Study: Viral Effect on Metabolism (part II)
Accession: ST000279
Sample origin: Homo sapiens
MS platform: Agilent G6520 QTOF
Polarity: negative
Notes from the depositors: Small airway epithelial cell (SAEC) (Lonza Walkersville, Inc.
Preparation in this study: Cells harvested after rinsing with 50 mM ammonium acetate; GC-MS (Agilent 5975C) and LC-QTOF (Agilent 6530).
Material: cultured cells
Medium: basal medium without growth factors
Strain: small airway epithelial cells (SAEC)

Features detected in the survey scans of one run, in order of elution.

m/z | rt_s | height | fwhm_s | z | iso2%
450.314 | 1051 | 3.4e3 | 171 | - | -
393.193 | 1051 | 2.1e3 | 104 | - | -
495.276 | 1052 | 2.1e3 | 90 | - | -
406.249 | 1052 | 1.8e3 | 178 | - | -
489.284 | 1053 | 3.6e3 | 140 | - | -
444.072 | 1053 | 2.1e3 | 9 | - | -
471.270 | 1053 | 1.8e3 | 87 | - | -
422.089 | 1054 | 5.0e3 | 10 | 1 | -
210.916 | 1054 | 3.7e3 | 210 | - | -
254.961 | 1054 | 2.3e3 | 42 | - | -
261.129 | 1055 | 2.4e3 | 79 | - | -
204.036 | 1055 | 2.0e3 | 8 | - | -
415.277 | 1055 | 1.8e3 | 123 | - | -
325.192 | 1056 | 2.2e3 | 32 | - | -
742.069 | 1057 | 2.8e3 | 11 | - | -
474.281 | 1057 | 2.4e3 | 27 | - | -
334.258 | 1057 | 2.2e3 | 215 | - | -
311.174 | 1057 | 2.1e3 | 14 | - | -
262.076 | 1057 | 1.9e3 | 110 | - | -
186.981 | 1059 | 3.2e3 | 49 | - | -
271.083 | 1059 | 2.8e3 | 32 | - | -
514.297 | 1059 | 2.4e3 | 84 | - | -
485.260 | 1060 | 2.0e3 | 43 | - | -
272.005 | 1060 | 1.9e3 | 7 | - | -
515.287 | 1061 | 2.1e3 | 145 | - | -
497.275 | 1061 | 1.8e3 | 71 | - | -
311.172 | 1062 | 2.1e3 | 96 | - | -
622.990 | 1063 | 2.4e3 | 11 | - | -
460.307 | 1064 | 2.2e3 | 113 | - | -
195.035 | 1064 | 2.2e3 | 45 | - | -
420.260 | 1064 | 1.7e3 | 21 | - | -
402.994 | 1065 | 4.8e3 | 10 | - | -
616.981 | 1065 | 2.5e3 | 11 | - | -
397.160 | 1065 | 2.4e3 | 40 | - | -
638.965 | 1065 | 2.2e3 | 10 | - | -
583.351 | 1065 | 2.0e3 | 131 | - | -
300.003 | 1065 | 1.9e3 | 9 | - | -
291.103 | 1066 | 2.5e3 | 74 | - | -
299.222 | 1066 | 2.1e3 | 45 | - | -
176.983 | 1069 | 3.8e3 | 403 | - | -
287.226 | 1069 | 3.6e3 | 66 | - | -
419.272 | 1069 | 2.1e3 | 18 | - | -
184.988 | 1070 | 5.1e3 | 10 | - | -
206.969 | 1070 | 2.5e3 | 9 | - | -
295.185 | 1070 | 2.1e3 | 189 | - | -
514.299 | 1072 | 2.4e3 | 89 | - | -
129.022 | 1074 | 2.7e3 | 10 | - | -
249.030 | 1075 | 3.5e3 | 11 | - | -
462.291 | 1075 | 1.8e3 | 24 | - | -
235.043 | 1076 | 2.3e3 | 10 | - | -
489.283 | 1078 | 3.6e3 | 49 | - | -
625.397 | 1079 | 1.8e3 | 178 | - | -
132.999 | 1080 | 3.2e3 | 353 | - | -
365.229 | 1080 | 3.1e3 | 317 | - | -
315.217 | 1080 | 2.7e3 | 68 | - | -
474.278 | 1080 | 2.6e3 | 23 | - | -
445.288 | 1080 | 2.5e3 | 68 | - | -
511.288 | 1080 | 2.3e3 | 52 | - | -
330.989 | 1080 | 2.1e3 | 38 | - | -
609.358 | 1080 | 1.8e3 | 49 | - | -
417.269 | 1081 | 2.2e3 | 86 | - | -
263.040 | 1081 | 2.1e3 | 33 | - | -
174.061 | 1082 | 3.8e3 | 274 | - | -
230.989 | 1082 | 2.3e3 | 6 | - | -
287.224 | 1084 | 3.6e3 | 100 | - | -
499.277 | 1084 | 2.7e3 | 89 | - | -
254.025 | 1085 | 2.2e3 | 54 | - | -
211.066 | 1086 | 2.0e3 | 49 | - | -
220.068 | 1088 | 2.5e3 | 83 | - | -
225.079 | 1088 | 2.2e3 | 34 | - | -
495.278 | 1088 | 1.9e3 | 51 | - | -
423.276 | 1089 | 2.7e3 | 124 | - | -
347.209 | 1089 | 2.3e3 | 16 | - | -
198.958 | 1089 | 2.1e3 | 32 | - | -
303.220 | 1091 | 2.6e3 | 66 | - | -
321.208 | 1092 | 2.2e3 | 58 | - | -
312.990 | 1092 | 2.0e3 | 42 | - | -
517.287 | 1092 | 1.8e3 | 26 | - | -
286.103 | 1093 | 2.1e3 | 35 | - | -
375.181 | 1094 | 3.7e3 | 164 | - | -
230.991 | 1094 | 3.0e3 | 61 | - | -
271.082 | 1094 | 2.5e3 | 9 | - | -
299.222 | 1094 | 2.2e3 | 94 | - | -
319.264 | 1096 | 2.0e3 | 190 | - | -
609.363 | 1097 | 1.7e3 | 13 | - | -
477.326 | 1098 | 2.3e3 | 76 | - | -
188.977 | 1099 | 2.1e3 | 32 | - | -
325.190 | 1099 | 2.0e3 | 120 | - | -
463.295 | 1100 | 3.1e3 | 8 | - | -
424.977 | 1100 | 3.0e3 | 10 | - | -
263.039 | 1100 | 2.2e3 | 9 | - | -
138.985 | 1103 | 1.7e3 | 32 | - | -
346.058 | 1104 | 3.5e3 | 11 | - | -
485.962 | 1104 | 2.5e3 | 11 | - | -
503.998 | 1105 | 2.2e3 | 11 | - | -
463.023 | 1105 | 2.1e3 | 11 | - | -
305.268 | 1105 | 1.8e3 | 223 | - | -
469.986 | 1106 | 3.9e3 | 11 | - | -
440.040 | 1106 | 2.9e3 | 11 | - | -
195.036 | 1108 | 2.2e3 | 21 | - | -
330.995 | 1108 | 1.8e3 | 9 | - | -
341.194 | 1110 | 3.0e3 | 202 | - | -
263.041 | 1111 | 1.9e3 | 26 | - | -
463.290 | 1112 | 3.3e3 | 12 | - | -
419.269 | 1112 | 1.9e3 | 15 | - | -
489.281 | 1113 | 3.3e3 | 37 | - | -
495.278 | 1115 | 2.1e3 | 39 | - | -
263.106 | 1116 | 1.7e3 | 94 | - | -
232.180 | 1117 | 4.3e3 | 263 | - | -
254.025 | 1117 | 2.0e3 | 63 | - | -
311.171 | 1117 | 1.7e3 | 9 | - | -
249.030 | 1118 | 3.4e3 | 10 | - | -
249.027 | 1119 | 4.1e3 | 19 | - | -
517.284 | 1119 | 1.9e3 | 93 | - | -
198.956 | 1119 | 1.7e3 | 16 | - | -
474.282 | 1120 | 2.3e3 | 30 | - | -
471.271 | 1120 | 1.7e3 | 30 | - | -
414.254 | 1121 | 2.0e3 | 83 | - | -
261.129 | 1122 | 2.1e3 | 54 | - | -
286.103 | 1122 | 2.0e3 | 59 | - | -
609.358 | 1122 | 1.9e3 | 27 | 1 | -
499.276 | 1123 | 2.6e3 | 69 | - | -
180.997 | 1124 | 2.6e3 | 8 | - | -
304.173 | 1124 | 2.5e3 | 145 | - | -
418.250 | 1124 | 2.4e3 | 76 | - | -
474.277 | 1124 | 2.4e3 | 61 | - | -
445.293 | 1124 | 2.0e3 | 10 | - | -
461.290 | 1128 | 3.2e3 | 39 | - | -
205.055 | 1128 | 3.0e3 | 222 | - | -
423.276 | 1128 | 2.4e3 | 61 | - | -
344.279 | 1128 | 2.4e3 | 194 | - | -
291.104 | 1128 | 2.3e3 | 17 | - | -
515.283 | 1128 | 2.1e3 | 19 | - | -
315.218 | 1129 | 2.8e3 | 41 | - | -
178.985 | 1129 | 2.3e3 | 103 | - | -
485.263 | 1129 | 2.0e3 | 89 | - | -
198.959 | 1129 | 1.9e3 | 9 | - | -
199.171 | 1129 | 1.8e3 | 66 | - | -
195.032 | 1129 | 1.7e3 | 7 | - | -
476.335 | 1132 | 5.0e3 | 324 | - | -
286.050 | 1134 | 2.3e3 | 112 | - | -
249.029 | 1135 | 3.5e3 | 24 | - | -
188.981 | 1136 | 2.0e3 | 12 | - | -
583.347 | 1136 | 1.7e3 | 51 | - | -
291.102 | 1138 | 2.1e3 | 27 | - | -
511.287 | 1138 | 2.1e3 | 13 | - | -
198.960 | 1140 | 2.0e3 | 16 | - | -
321.204 | 1140 | 1.9e3 | 10 | - | -
257.927 | 1140 | 1.8e3 | 31 | - | -
364.027 | 1141 | 4.5e3 | 9 | - | -
216.054 | 1141 | 3.0e3 | 10 | - | -
172.063 | 1141 | 2.5e3 | 11 | - | -
369.000 | 1142 | 2.9e3 | 12 | - | -
380.003 | 1142 | 2.8e3 | 9 | - | -
172.065 | 1142 | 2.4e3 | 9 | - | -
230.994 | 1142 | 2.2e3 | 10 | - | -
178.986 | 1142 | 1.9e3 | 9 | - | -
477.330 | 1142 | 1.9e3 | 15 | - | -
391.253 | 1143 | 2.4e3 | 6 | - | -
225.077 | 1144 | 1.9e3 | 31 | - | -
325.027 | 1145 | 2.0e3 | 76 | - | -
345.010 | 1145 | 1.9e3 | 56 | - | -
241.014 | 1146 | 2.1e3 | 11 | - | -
376.946 | 1147 | 2.5e3 | 10 | - | -
445.288 | 1147 | 1.9e3 | 67 | - | -
301.237 | 1148 | 5.1e3 | 254 | - | -
364.239 | 1148 | 2.7e3 | 263 | - | -
220.068 | 1148 | 1.9e3 | 53 | - | -
515.286 | 1149 | 1.8e3 | 35 | - | -
489.287 | 1150 | 2.7e3 | 17 | - | -
230.994 | 1150 | 2.1e3 | 7 | - | -
460.307 | 1153 | 1.9e3 | 6 | - | -
463.998 | 1154 | 3.9e3 | 11 | 1 | -
347.212 | 1154 | 2.1e3 | 49 | - | -
344.278 | 1155 | 2.2e3 | 49 | - | -
254.960 | 1156 | 2.5e3 | 111 | - | -
417.266 | 1156 | 2.3e3 | 30 | - | -
280.986 | 1156 | 1.8e3 | 29 | - | -
176.932 | 1157 | 4.6e3 | 212 | - | -
253.072 | 1157 | 4.5e3 | 207 | - | -
321.206 | 1157 | 1.9e3 | 45 | - | -
419.269 | 1157 | 1.9e3 | 21 | - | -
178.985 | 1158 | 2.0e3 | 52 | - | -
271.030 | 1159 | 4.2e3 | 199 | - | -
393.192 | 1159 | 2.2e3 | 56 | - | -
286.103 | 1159 | 2.1e3 | 38 | - | -
358.880 | 1159 | 1.9e3 | 64 | - | -
403.557 | 1160 | 3.6e3 | 11 | 2 | -
808.117 | 1160 | 2.8e3 | 10 | 1 | -
397.159 | 1160 | 2.3e3 | 109 | - | -
409.280 | 1160 | 2.2e3 | 174 | - | -
210.916 | 1161 | 4.2e3 | 98 | - | -
503.958 | 1162 | 5.7e3 | 9 | - | -
98.954 | 1162 | 3.5e3 | 247 | - | -
402.012 | 1163 | 2.8e3 | 10 | - | -
273.242 | 1163 | 2.2e3 | 63 | - | -
249.027 | 1164 | 3.3e3 | 19 | - | -
330.995 | 1165 | 2.2e3 | 23 | - | -
230.991 | 1166 | 2.5e3 | 31 | - | -
196.938 | 1166 | 2.0e3 | 14 | - | -
